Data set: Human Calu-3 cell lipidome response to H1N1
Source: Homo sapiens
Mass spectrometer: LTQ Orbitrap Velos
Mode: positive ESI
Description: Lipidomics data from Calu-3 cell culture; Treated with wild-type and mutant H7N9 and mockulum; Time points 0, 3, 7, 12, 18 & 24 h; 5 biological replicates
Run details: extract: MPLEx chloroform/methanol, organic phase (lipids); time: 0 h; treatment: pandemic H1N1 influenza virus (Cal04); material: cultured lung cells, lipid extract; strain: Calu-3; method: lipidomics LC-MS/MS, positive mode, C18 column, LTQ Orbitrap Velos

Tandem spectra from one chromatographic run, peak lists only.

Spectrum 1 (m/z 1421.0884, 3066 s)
703.663|70
717.621|5
718.584|85
732.711|7
901.677|100

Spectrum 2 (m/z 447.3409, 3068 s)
120.847|4
129.024|4
134.932|3
138.959|4
147.065|4
149.021|100
149.043|19
153.113|4
160.836|4
184.071|13
257.135|4
293.342|4
341.015|9
343.011|38
360.024|8
361.021|47
419.038|4
431.088|4

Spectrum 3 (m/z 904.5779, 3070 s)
302.183|11
434.220|9
502.517|61
533.289|22
545.727|18
574.673|25
577.629|13
603.556|47
605.486|33
643.732|14
644.609|72
653.557|24
694.814|13
697.646|15
719.307|41
721.407|17
743.476|23
753.645|8
756.767|38
786.816|57
825.741|16
844.761|43
845.684|70
848.790|23
868.839|100
869.737|74
886.696|51
887.729|74

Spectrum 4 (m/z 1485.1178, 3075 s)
703.608|61
704.697|7
717.664|4
780.599|7
781.649|9
782.588|82
796.551|11
963.543|4
964.748|16
965.678|100
966.632|3

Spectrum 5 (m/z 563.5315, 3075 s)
93.068|4
95.084|46
97.100|100
99.116|4
107.085|5
109.100|33
111.115|47
121.100|19
123.115|17
125.131|10
135.115|18
149.130|9
165.866|3
168.166|4
194.110|3
215.884|3
231.272|3
247.237|12
265.248|20
297.274|5
323.290|9
336.790|3
396.395|4
563.530|17

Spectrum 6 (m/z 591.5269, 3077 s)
93.069|9
95.084|73
97.100|38
107.084|10
109.100|52
111.079|2
111.115|19
121.100|33
123.115|29
125.130|2
135.115|30
137.131|11
149.130|14
151.146|7
153.125|5
163.146|5
165.161|5
179.177|3
235.238|2
247.238|9
251.234|3
253.249|8
265.249|18
279.264|3
591.526|100

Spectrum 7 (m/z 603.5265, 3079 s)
93.069|13
95.084|78
97.064|10
97.100|30
107.084|12
109.100|52
111.116|16
119.084|7
121.100|29
123.115|28
133.100|9
135.115|25
137.131|13
147.115|6
149.130|12
151.146|4
161.130|11
163.146|9
165.162|5
175.146|6
245.222|7
247.238|10
265.249|20
267.265|5
313.270|12
341.301|70
395.310|9
603.526|100

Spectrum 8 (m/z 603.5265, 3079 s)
245.165|5
247.172|8
265.225|36
313.282|15
321.267|10
339.269|5
341.318|100
529.553|7

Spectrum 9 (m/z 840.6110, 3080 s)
184.047|67
309.310|8
321.249|7
359.260|8
502.499|10
536.196|7
550.744|8
558.259|13
600.486|8
622.150|6
627.598|27
653.754|12
654.990|10
655.770|47
690.579|9
696.659|11
698.519|5
699.209|6
742.665|7
753.693|9
781.557|100
782.589|38
787.532|11
805.714|5
808.619|9
822.668|97
823.644|17
824.437|7

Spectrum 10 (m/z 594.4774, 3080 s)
104.106|100
124.998|4
184.071|20
594.478|33

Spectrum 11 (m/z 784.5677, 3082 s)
183.987|100
185.000|23
186.072|11
207.977|6
521.495|3
577.538|5
697.630|4
725.514|9
766.623|3

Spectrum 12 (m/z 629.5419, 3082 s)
91.053|9
93.069|26
95.084|100
97.064|11
97.100|32
105.069|8
107.084|25
109.100|64
111.115|15
119.084|12
121.100|46
123.115|29
133.099|13
135.115|38
137.131|11
147.115|10
149.130|18
151.146|7
161.131|16
163.146|12
175.145|9
191.177|6
247.239|9
265.249|20
273.254|9
339.285|61
393.296|7
629.541|67

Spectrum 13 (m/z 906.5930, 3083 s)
156.807|7
182.850|7
184.071|100
190.019|7
239.050|7
328.956|14
345.864|7
388.027|12
517.699|5
607.081|6
660.440|5
692.374|6

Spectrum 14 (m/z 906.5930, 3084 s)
184.016|16
208.108|18
227.278|8
228.956|7
340.992|16
355.103|10
371.324|9
386.233|6
387.950|69
568.440|16
583.586|8
602.013|7
603.581|9
604.659|16
605.633|7
623.504|6
704.776|11
723.516|22
724.627|49
778.648|18
830.869|60
836.607|20
845.535|15
847.745|72
848.641|100
870.815|8
888.955|84
890.005|7

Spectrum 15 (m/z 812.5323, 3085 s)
184.052|23
207.892|12
342.084|5
426.066|9
532.371|4
544.459|5
572.417|8
574.288|4
603.556|3
605.870|12
627.621|100
629.633|4
671.891|3
714.517|31
723.397|4
725.488|7
753.479|31
784.590|9
794.608|29
795.639|27

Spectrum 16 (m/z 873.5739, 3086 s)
91.053|3
160.042|4
184.070|74
185.074|11
207.966|3
222.011|9
246.039|4
283.015|100
360.786|4
469.112|4
591.522|22
804.210|3

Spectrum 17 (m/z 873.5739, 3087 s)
221.997|6
265.072|15
283.051|100
363.437|5
418.095|4
443.298|5
453.400|3
533.257|6
549.561|5
557.270|5
573.636|3
575.534|7
591.686|27
613.573|66
631.600|9
675.466|8
688.677|6
690.656|34
774.553|5
775.616|7
802.439|5
813.784|6
839.633|9
854.791|8
855.714|21
856.565|4

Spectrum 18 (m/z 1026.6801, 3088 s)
255.294|8
403.088|7
443.117|6
522.479|16
527.346|9
531.258|7
536.432|15
540.710|100
555.428|10
577.413|8
588.295|9
696.552|19
705.190|13
744.615|12
756.388|11
854.828|14
864.731|52
876.630|7
904.610|8
910.518|21
952.681|6
963.796|13
965.834|8
1005.290|21
1007.990|7
1008.959|7
1010.877|15
1022.659|7

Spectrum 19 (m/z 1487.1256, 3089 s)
703.604|35
704.676|48
705.689|10
756.633|3
781.957|3
782.607|55
783.607|70
784.701|20
796.690|7
797.752|8
965.679|55
966.678|100
967.725|35

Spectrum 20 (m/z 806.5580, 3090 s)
184.035|100
623.610|11
747.578|33

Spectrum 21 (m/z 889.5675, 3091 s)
204.022|10
298.966|9
433.691|11
527.212|13
531.142|17
545.407|15
565.404|7
627.635|8
628.680|8
629.630|100
667.609|15
707.227|16
744.359|12
759.557|9
762.888|7
786.366|11
804.479|16
813.902|8
814.824|10
815.519|12
830.010|32
831.532|8
844.837|11
847.326|8
853.660|14
860.601|24
870.675|9
871.758|38

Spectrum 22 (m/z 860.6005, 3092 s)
184.071|100
185.074|12
186.076|4
207.995|10
262.047|7

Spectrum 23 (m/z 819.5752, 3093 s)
184.168|100
185.172|28
507.531|4
510.198|14
511.432|11
520.730|4
524.529|7
552.402|15
560.442|21
563.405|37
577.576|7
623.420|14
636.648|32
637.559|7
647.580|15
690.945|20
744.927|21
759.546|18
760.686|10
775.575|43
781.634|15
783.640|5
801.687|82

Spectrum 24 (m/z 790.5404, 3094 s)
184.013|88
422.365|5
496.472|6
505.291|18
508.280|5
510.569|9
519.412|11
550.560|4
593.127|9
596.210|7
604.906|10
605.713|27
607.723|7
610.916|13
640.531|8
649.750|11
659.595|4
689.480|4
692.705|14
698.784|5
731.599|61
732.330|4
734.433|4
761.175|7
772.552|100
773.561|10

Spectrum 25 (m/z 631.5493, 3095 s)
91.053|7
93.069|21
94.072|10
95.084|37
96.088|13
97.100|17
98.103|5
105.069|5
107.084|16
108.087|7
109.100|26
110.103|10
111.115|6
117.068|3
119.084|5
120.087|3
121.100|16
122.103|9
123.115|12
124.119|5
131.084|5
133.100|4
135.115|8
137.130|4
161.130|4
163.146|11
164.149|9
631.548|100

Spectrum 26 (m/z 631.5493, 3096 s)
163.099|6
164.126|4
176.169|6
177.145|4
217.235|6
248.253|5
267.226|8
268.306|10
272.233|6
274.292|6
289.328|11
290.300|8
291.320|6
306.190|6
339.336|37
340.358|100
341.360|59
342.376|13
343.404|7
345.336|23
346.358|43
347.293|37
362.301|5
539.634|6
557.490|14
575.678|9
613.293|8
614.159|8

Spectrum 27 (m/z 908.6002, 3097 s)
326.947|4
329.087|9
329.996|12
356.059|4
388.190|26
389.009|51
397.269|6
429.206|10
430.087|4
431.239|8
451.434|6
502.446|4
591.749|8
594.109|6
603.653|13
649.553|6
709.489|12
725.536|17
726.651|6
807.746|6
831.556|5
848.694|21
849.595|100
850.670|36
852.535|15
871.988|4
890.673|33
891.684|12

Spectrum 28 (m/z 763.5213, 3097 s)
184.070|100
185.074|14
578.514|25
665.446|17

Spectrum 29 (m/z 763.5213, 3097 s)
184.023|7
577.616|12
578.574|100
579.195|3
665.508|10

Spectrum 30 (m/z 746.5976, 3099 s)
184.114|100
185.075|18
186.099|6
622.688|3
623.670|5

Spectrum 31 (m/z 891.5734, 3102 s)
323.403|15
341.344|24
364.430|18
416.355|18
499.453|17
507.491|43
520.568|17
564.464|15
606.852|18
629.708|29
630.771|21
631.627|95
635.533|41
646.362|11
667.378|15
706.336|41
729.716|17
757.575|15
763.539|16
765.382|20
783.805|16
803.624|14
804.575|15
829.792|22
832.528|46
835.653|21
862.843|23
873.738|100

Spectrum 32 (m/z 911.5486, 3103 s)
282.969|53
629.590|25
651.548|100
669.690|5

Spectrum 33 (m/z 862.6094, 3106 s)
370.007|6
596.386|18
605.564|54
648.366|17
675.696|30
677.609|17
679.707|31
748.718|32
761.495|12
803.729|100
827.828|11
845.217|18

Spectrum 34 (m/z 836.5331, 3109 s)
184.141|7
525.047|5
552.372|4
586.200|6
598.118|3
651.694|34
653.641|9
677.825|6
690.553|4
694.591|5
700.826|6
738.626|10
749.646|8
777.639|22
793.712|4
794.960|3
799.909|3
818.664|100
819.728|6
827.655|5

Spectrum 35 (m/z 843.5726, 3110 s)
184.223|25
253.110|13
265.918|32
457.314|35
463.439|29
505.283|41
513.193|24
543.543|25
545.054|18
587.747|11
605.706|38
765.667|41
783.690|45
784.598|14
824.985|98
825.687|100
826.573|33

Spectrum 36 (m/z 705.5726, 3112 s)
184.021|100
185.002|22
186.010|8
687.657|13

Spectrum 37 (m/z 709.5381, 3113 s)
184.071|100
185.074|35
186.075|27
187.078|3

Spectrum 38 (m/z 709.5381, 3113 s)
184.006|100
184.983|39
186.084|33
186.993|6

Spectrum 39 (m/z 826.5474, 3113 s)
95.084|6
109.100|5
120.965|52
121.099|4
124.998|6
135.115|4
184.071|100
195.000|9
222.011|16
339.285|37
340.288|34
367.316|30
368.319|30
459.243|5
460.248|5
488.276|3

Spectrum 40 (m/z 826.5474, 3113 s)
184.024|30
194.995|12
222.921|6
288.207|6
306.009|15
338.224|8
389.280|16
420.399|22
459.449|15
460.389|32
487.418|100
488.343|96
628.580|33
630.510|14
646.603|58
648.929|18
664.742|32
725.595|20
728.663|8
763.696|29
808.511|18
821.206|40

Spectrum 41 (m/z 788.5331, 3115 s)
183.980|35
603.561|100
647.659|12
690.659|11
729.629|6
770.764|9

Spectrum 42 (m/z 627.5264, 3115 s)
91.053|14
93.069|8
95.084|26
97.100|11
105.069|13
107.084|6
109.100|15
111.115|5
117.068|6
119.084|22
121.099|8
123.115|9
131.084|8
133.099|13
135.115|4
137.131|5
145.099|4
147.115|8
157.099|5
161.130|4
171.114|4
203.176|20
267.265|5
269.222|5
341.300|100
395.310|10
627.525|61

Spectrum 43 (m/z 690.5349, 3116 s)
184.009|100

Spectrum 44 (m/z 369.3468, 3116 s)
95.084|7
97.100|3
109.100|8
111.116|3
121.100|4
123.115|5
133.099|3
135.115|13
147.115|16
149.130|7
161.130|17
163.146|4
175.146|8
189.161|6
201.161|3
203.177|5
215.176|6
217.192|3
219.208|3
229.192|4
233.223|5
243.207|7
247.239|3
257.223|5
259.239|6
273.254|4
287.269|5
369.347|100

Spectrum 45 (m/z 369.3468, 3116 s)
95.081|11
135.064|44
147.068|35
149.104|28
161.097|56
163.114|15
175.087|32
179.148|17
189.136|43
201.116|15
203.139|54
205.148|23
215.120|46
217.129|22
219.156|32
229.160|29
233.189|69
243.176|100
245.200|17
247.197|29
257.195|58
259.219|65
271.202|15
273.232|47
285.237|17
287.247|68
299.309|12
313.273|22

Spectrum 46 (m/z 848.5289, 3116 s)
102.054|5
120.965|43
124.035|17
222.011|100
341.301|5
649.507|6

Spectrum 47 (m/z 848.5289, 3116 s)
221.988|100
627.606|14
649.589|72
747.553|74

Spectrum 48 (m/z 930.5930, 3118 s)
201.014|11
298.884|13
300.186|11
301.077|9
550.497|10
559.361|9
601.407|16
607.698|18
627.531|9
629.513|21
669.498|17
670.598|12
672.726|14
674.379|8
687.513|9
689.655|15
767.759|10
771.741|13
808.610|8
829.648|11
865.824|10
870.861|27
886.910|19
888.540|11
911.780|51
912.809|100
913.758|29
928.724|17

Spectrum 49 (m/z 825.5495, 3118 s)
120.965|74
184.070|6
195.000|12
222.011|35
223.014|3
339.285|99
361.267|15
367.316|100
389.297|14
441.233|4
459.242|79
469.265|3
487.272|66
604.530|4

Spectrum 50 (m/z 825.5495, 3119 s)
221.947|4
339.270|6
367.314|7
459.253|97
487.301|100
807.634|12

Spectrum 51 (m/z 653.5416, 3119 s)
91.053|74
93.069|49
95.084|100
97.100|35
105.069|56
107.084|34
109.100|58
111.116|16
117.068|29
119.084|69
121.100|24
123.115|31
129.068|16
131.084|40
133.099|45
135.115|10
137.131|13
143.084|17
145.099|26
147.115|20
157.099|12
159.115|13
161.130|11
171.115|12
203.176|25
267.264|11
341.301|20
653.541|97
